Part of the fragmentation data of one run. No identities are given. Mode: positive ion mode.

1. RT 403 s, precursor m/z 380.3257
(89.059,4);(133.086,7);(195.122,13);
(319.284,5);(363.310,100);(364.314,20)

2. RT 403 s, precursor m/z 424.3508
(89.058,5);(133.086,10);(239.153,5);
(363.310,9);(407.335,100);(408.337,26);
(409.340,6)

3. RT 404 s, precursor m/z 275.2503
(89.058,26);(107.070,100);(108.075,9)

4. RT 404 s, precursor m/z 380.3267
(89.058,11);(107.074,7);(133.086,9);
(177.113,5);(195.124,17);(301.211,4);
(319.290,5);(321.236,5);(363.310,100);
(364.317,23)

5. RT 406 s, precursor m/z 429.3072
(89.060,7);(96.923,9);(119.087,6);
(120.091,12);(133.086,12);(177.112,11);
(187.143,7);(201.186,5);(205.157,12);
(207.184,7);(209.113,7);(246.055,9);
(259.082,8);(265.163,11);(271.153,11);
(272.164,8);(281.184,6);(296.918,6);
(299.234,7);(303.190,7);(308.160,6);
(311.293,100);(311.372,8);(312.300,12);
(313.210,8);(327.167,9);(330.188,8);
(334.298,10);(351.176,5);(387.295,6);
(389.250,5);(411.309,21);(426.160,8);
(427.311,15);(427.358,39)

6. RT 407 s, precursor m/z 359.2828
(85.101,41);(105.070,29);(107.088,27);
(133.104,25);(147.117,25);(149.096,25);
(163.115,24);(163.144,35);(164.150,25);
(177.160,18);(185.981,12);(189.161,52);
(190.169,20);(197.127,22);(197.155,32);
(201.037,28);(205.152,28);(212.084,20);
(213.160,26);(217.192,25);(219.177,32);
(240.129,19);(243.179,45);(245.197,33);
(259.213,23);(299.253,21);(311.231,22);
(316.698,11);(325.945,37);(331.186,32);
(341.242,14);(341.284,100);(342.077,21);
(342.298,21);(343.288,21);(357.271,25)

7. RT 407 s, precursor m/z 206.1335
(102.053,100);(123.124,30);(150.020,36);
(166.099,16);(170.117,82);(188.130,81)

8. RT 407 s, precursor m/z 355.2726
(99.060,5);(113.076,22);(114.077,15);
(135.077,13);(151.019,15);(151.949,6);
(201.043,16);(208.098,9);(237.218,13);
(245.153,11);(271.184,11);(292.085,8);
(295.292,12);(312.169,12);(313.290,8);
(314.292,12);(317.178,8);(330.286,10);
(331.270,14);(331.301,100);(332.292,15);
(333.298,12);(349.327,12);(350.245,12);
(353.253,39)

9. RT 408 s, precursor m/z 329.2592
(95.085,4);(97.100,4);(107.083,6);
(121.100,14);(123.117,5);(135.116,13);
(137.133,8);(149.133,9);(219.211,48);
(220.214,6);(237.221,100);(238.225,18);
(255.230,19);(311.257,38);(312.259,8)

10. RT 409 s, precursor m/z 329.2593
(95.086,11);(109.100,10);(111.080,6);
(121.101,16);(122.106,5);(123.140,4);
(135.115,5);(219.211,53);(220.216,10);
(237.221,100);(238.224,22);(239.234,6);
(255.228,23);(256.234,7);(296.259,7);
(311.261,34);(312.260,7)

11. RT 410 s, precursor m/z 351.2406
(98.984,100);(101.061,76);(127.151,84);
(193.045,29);(199.002,79);(239.065,56);
(243.213,86);(249.189,50);(297.988,49);
(304.126,56);(309.141,82);(331.258,39);
(331.316,61);(333.297,23);(334.302,92);
(349.186,76);(349.251,68)

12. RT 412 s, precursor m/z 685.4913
(89.058,10);(133.085,18);(177.111,6);
(221.139,8);(227.199,7);(265.167,5);
(460.286,4);(503.308,100);(504.309,31);
(559.415,4);(603.444,6);(683.426,5)

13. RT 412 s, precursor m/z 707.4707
(95.053,10);(101.064,11);(101.098,12);
(121.106,12);(133.086,9);(178.120,12);
(183.140,8);(193.051,10);(239.143,12);
(253.037,7);(309.131,7);(341.279,9);
(382.200,9);(389.230,8);(405.230,10);
(413.217,9);(425.230,13);(429.169,9);
(456.352,9);(477.270,8);(525.294,7);
(542.376,9);(573.375,7);(585.437,9);
(666.216,13);(669.365,11);(687.415,11);
(704.542,20);(705.378,100);(705.470,24)

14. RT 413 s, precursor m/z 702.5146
(103.027,9);(109.093,9);(133.086,100);
(133.121,14);(177.114,16);(193.111,14);
(210.050,10);(219.029,9);(228.118,24);
(233.153,10);(243.227,14);(247.087,12);
(261.229,10);(322.248,9);(355.263,12);
(410.241,11);(415.244,12);(418.252,10);
(425.212,12);(427.202,16);(456.221,9);
(460.280,9);(466.412,11);(479.167,11);
(487.177,14);(503.309,45);(504.324,13);
(538.163,11);(575.420,12);(603.447,33);
(634.459,10);(683.472,10);(686.948,11);
(699.403,12);(700.457,20);(700.543,10)

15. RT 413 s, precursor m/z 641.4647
(89.058,4);(133.086,26);(177.110,16);
(309.194,6);(353.218,4);(371.225,5);
(459.279,100);(460.286,18);(461.287,5);
(559.413,9);(639.405,6)

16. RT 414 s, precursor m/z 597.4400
(89.059,8);(133.084,21);(177.113,22);
(221.137,6);(327.206,8);(371.226,6);
(415.257,100);(416.256,28);(471.362,5);
(515.391,13);(516.383,6);(517.407,4)

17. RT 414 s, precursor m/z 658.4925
(133.085,100);(142.136,34);(174.121,29);
(177.107,50);(191.130,31);(213.253,24);
(239.090,56);(274.254,34);(291.250,33);
(316.717,28);(327.203,25);(340.254,30);
(365.147,28);(385.229,25);(390.297,25);
(395.231,23);(403.248,26);(423.305,26);
(429.242,28);(443.175,26);(449.114,28);
(459.280,94);(462.486,33);(470.220,39);
(490.941,34);(536.147,28);(541.419,47);
(579.427,25);(581.325,25);(581.387,30);
(581.468,39);(615.377,25);(620.384,25);
(655.340,67);(655.453,43);(656.508,53)

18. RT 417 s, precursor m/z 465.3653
(89.060,12);(133.087,23);(221.144,6);
(239.150,5);(283.173,100);(284.179,16)

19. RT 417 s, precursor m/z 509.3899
(89.060,16);(95.082,12);(107.056,24);
(115.109,15);(133.085,46);(135.113,16);
(138.095,13);(145.119,31);(153.105,13);
(177.111,35);(193.120,18);(195.121,16);
(199.093,22);(235.170,12);(271.155,17);
(279.148,16);(283.171,55);(296.300,24);
(297.293,15);(305.211,16);(325.267,11);
(327.196,100);(383.309,14);(388.019,11);
(428.368,11);(431.257,13);(447.261,11);
(450.118,11);(466.251,14);(473.134,15);
(486.125,12);(489.363,12);(506.312,11);
(507.273,21);(507.326,32);(507.417,12)

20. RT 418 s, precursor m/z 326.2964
(95.085,37);(96.111,6);(111.112,22);
(123.116,29);(136.122,29);(147.081,23);
(149.126,17);(166.949,25);(191.083,23);
(193.198,17);(210.223,17);(279.266,34);
(286.175,15);(287.136,22);(289.983,9);
(293.259,26);(298.751,10);(307.273,31);
(308.299,100);(309.277,97);(310.282,27);
(324.094,27)

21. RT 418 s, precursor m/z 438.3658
(80.947,5);(111.118,4);(133.086,17);
(164.113,5);(175.104,5);(177.112,6);
(178.168,4);(207.120,4);(235.160,5);
(239.148,100);(240.146,10);(256.220,7);
(398.183,5);(416.182,6);(419.343,5);
(421.358,20);(422.362,10)

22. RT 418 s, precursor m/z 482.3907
(89.055,22);(105.088,13);(124.936,12);
(133.089,15);(139.143,13);(156.057,12);
(169.189,15);(177.117,20);(184.173,14);
(188.120,13);(199.087,15);(229.217,16);
(238.078,9);(239.144,15);(250.179,23);
(251.031,9);(260.040,14);(275.183,10);
(283.174,100);(284.180,24);(316.221,14);
(319.226,9);(342.132,18);(375.251,9);
(379.300,17);(399.296,11);(403.181,10);
(409.138,16);(439.012,10);(449.158,12);
(465.374,39);(475.294,17);(479.293,18);
(479.388,14);(480.296,15);(480.366,34)

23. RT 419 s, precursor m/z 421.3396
(89.057,31);(101.099,16);(103.078,14);
(121.065,8);(125.057,13);(133.085,42);
(147.104,14);(169.204,13);(183.082,15);
(191.132,15);(195.126,34);(207.095,8);
(218.192,11);(231.210,14);(239.148,100);
(239.183,12);(239.205,15);(244.217,12);
(253.192,9);(285.172,18);(285.219,9);
(298.194,10);(305.121,8);(335.268,10);
(341.253,12);(349.290,8);(377.329,19);
(379.199,8);(381.211,9);(387.327,10);
(398.233,7);(401.267,9);(403.308,15);
(404.316,10);(418.248,7);(419.327,8)

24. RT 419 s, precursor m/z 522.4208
(89.059,38);(103.068,26);(128.150,25);
(129.089,37);(133.079,40);(145.123,100);
(183.031,41);(185.195,37);(191.130,79);
(201.108,32);(203.183,28);(206.149,32);
(217.181,28);(218.045,36);(219.123,38);
(228.118,26);(235.147,31);(245.132,26);
(289.243,37);(316.774,27);(327.198,39);
(401.234,30);(403.231,37);(435.369,27);
(443.316,26);(463.812,27);(479.408,24);
(483.223,26);(499.375,25);(501.353,27);
(503.350,28);(507.421,27);(508.622,26);
(514.858,24);(519.334,43);(520.062,32)

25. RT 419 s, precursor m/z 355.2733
(125.131,33);(147.081,29);(182.110,41);
(196.137,15);(214.041,21);(255.206,27);
(261.221,29);(263.235,33);(264.239,28);
(267.165,28);(293.179,5);(297.262,22);
(302.034,32);(303.232,22);(313.286,51);
(330.982,8);(331.301,100);(332.290,21);
(333.288,20);(335.235,22);(339.189,25);
(347.219,25);(351.764,14);(353.272,48);
(353.357,32)

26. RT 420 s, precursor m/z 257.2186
(81.070,6);(95.085,21);(97.100,44);
(98.104,14);(105.071,15);(107.009,6);
(109.102,39);(119.082,6);(123.119,14);
(131.085,9);(133.098,22);(135.114,12);
(136.129,6);(147.117,41);(148.120,5);
(149.134,5);(161.132,68);(162.135,14);
(163.148,31);(171.114,10);(171.139,7);
(175.147,100);(176.157,9);(185.138,5);
(187.152,52);(188.152,8);(189.165,14);
(201.163,33);(202.163,13);(215.177,10);
(215.212,7)

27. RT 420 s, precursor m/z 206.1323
(76.076,35);(113.053,7);(115.968,18);
(116.963,26);(124.076,19);(159.122,25);
(170.115,28);(188.127,100);(188.822,9)

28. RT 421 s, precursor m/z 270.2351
(211.205,46);(212.211,9);(229.215,100);
(230.221,12);(247.226,12)

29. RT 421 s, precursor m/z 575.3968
(133.086,6);(179.005,4);(215.135,5);
(228.118,100);(229.121,15);(245.154,5);
(249.181,5);(259.225,5);(264.039,5);
(265.158,4);(267.160,4);(275.133,4);
(285.174,7);(287.169,4);(297.240,5);
(304.193,5);(308.148,6);(369.737,6);
(493.405,7);(495.366,7);(515.334,4);
(565.859,5);(573.029,10);(573.306,33);
(573.398,5)

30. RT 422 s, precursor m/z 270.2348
(96.089,4);(109.105,5);(113.134,7);
(131.116,5);(211.205,69);(212.212,15);
(229.214,100);(247.220,11)

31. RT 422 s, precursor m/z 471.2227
(95.085,9);(124.078,7);(126.087,9);
(133.083,13);(135.120,9);(163.075,8);
(171.141,7);(173.160,9);(195.061,10);
(195.119,20);(206.159,10);(207.051,11);
(217.158,10);(219.981,8);(249.185,8);
(258.232,8);(276.083,7);(279.198,8);
(305.104,10);(307.207,9);(316.184,8);
(317.217,8);(361.242,10);(368.265,14);
(384.204,8);(391.339,8);(392.375,12);
(428.235,12);(429.214,7);(451.306,9);
(453.810,9);(455.347,8);(468.537,12);
(469.318,100);(469.549,7)

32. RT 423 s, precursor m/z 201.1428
(127.110,57);(160.970,81);(176.959,100);
(176.980,84);(182.956,90)

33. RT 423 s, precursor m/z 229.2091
(109.101,100);(149.133,40);(153.126,64);
(182.169,78);(182.967,57);(186.952,89);
(200.015,57)

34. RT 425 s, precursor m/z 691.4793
(101.058,15);(118.087,19);(147.102,15);
(201.101,14);(206.134,13);(229.122,13);
(229.180,15);(289.275,11);(338.020,18);
(355.276,14);(356.287,10);(360.202,10);
(366.236,19);(373.212,14);(408.382,13);
(417.239,10);(425.271,11);(442.310,12);
(466.262,11);(509.236,12);(569.202,13);
(585.188,13);(612.180,15);(628.775,17);
(664.454,13);(665.287,10);(670.559,11);
(687.467,12);(688.434,12);(688.527,16);
(688.972,15);(689.380,12);(689.425,34);
(689.485,100);(689.717,11)

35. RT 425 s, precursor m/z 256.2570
(88.071,58);(149.130,86);(170.157,100);
(189.975,20);(192.145,64);(203.062,42);
(237.216,36)

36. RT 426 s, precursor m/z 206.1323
(76.073,8);(113.056,35);(145.068,54);
(164.981,29);(170.123,40);(188.126,100);
(189.127,32)

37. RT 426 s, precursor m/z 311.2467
(85.099,88);(182.081,92);(193.195,88);
(229.122,100);(265.254,70);(275.269,62)

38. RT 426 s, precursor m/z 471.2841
(85.052,5);(89.065,7);(124.997,4);
(125.131,5);(133.079,5);(195.128,17);
(225.133,5);(247.166,6);(317.296,4);
(391.343,100);(392.341,27);(412.866,5);
(428.228,5);(468.539,11);(469.333,6);
(471.278,6)

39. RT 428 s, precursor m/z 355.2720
(99.062,9);(111.059,9);(113.078,18);
(131.072,12);(147.085,18);(159.121,10);
(165.164,11);(167.104,7);(180.112,11);
(216.923,7);(226.102,8);(226.214,9);
(228.182,12);(245.223,6);(283.215,13);
(295.280,19);(297.199,5);(301.041,8);
(313.295,30);(314.296,14);(321.315,7);
(331.303,100);(332.308,20);(333.310,10);
(336.303,7);(338.340,13);(353.257,20)

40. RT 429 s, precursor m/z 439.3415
(87.042,48);(93.069,49);(107.085,37);
(113.136,39);(135.124,51);(161.128,79);
(179.176,43);(185.194,34);(189.164,48);
(191.179,100);(203.183,96);(205.199,38);
(206.197,51);(207.182,69);(217.196,34);
(235.167,55);(247.171,79);(249.181,53);
(255.218,37);(261.180,37);(266.889,38);
(273.186,36);(283.240,39);(295.236,40);
(313.161,33);(317.771,43);(328.185,44);
(340.187,60);(344.128,39);(353.303,36);
(393.336,36);(397.177,50);(405.272,56);
(414.198,34);(437.294,82);(437.338,55)

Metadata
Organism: Homo sapiens
Acquired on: maXis
Study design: Skin swab extracts from human subjects, including lesions, were analysed by LC-MS/MS for untargeted metabolomics. Swabs were arranged on two plates, with blanks, pooled QCs, saline and lotion controls.
Preparation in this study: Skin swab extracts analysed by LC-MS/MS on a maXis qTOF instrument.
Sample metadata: material: skin swab extract
Dataset: skin swabs
Repository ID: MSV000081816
